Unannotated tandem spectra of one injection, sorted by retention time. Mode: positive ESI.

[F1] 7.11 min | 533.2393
m/z, intensidad (%)
67.0540, 7
81.0697, 8
164.1067, 9
174.0914, 12
217.0993, 6
384.1743, 7
515.2274, 10
533.2380, 100

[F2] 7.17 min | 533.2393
m/z, intensidad (%)
56.0079, 5
106.0438, 5
174.0916, 12
188.9619, 5
189.1024, 7
192.1024, 6
231.1135, 9
336.1331, 7
350.1511, 5
412.4646, 6
460.2051, 8
515.2294, 11
533.2386, 100

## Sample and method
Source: Mus musculus
MS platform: Q Exactive
This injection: genotype: heterozygous Baat knockout; extract: 70% methanol; material: feces
Data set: BAAT knockout mouse metabolome
Tags: Mouse, bile acid, BAAT
Accession: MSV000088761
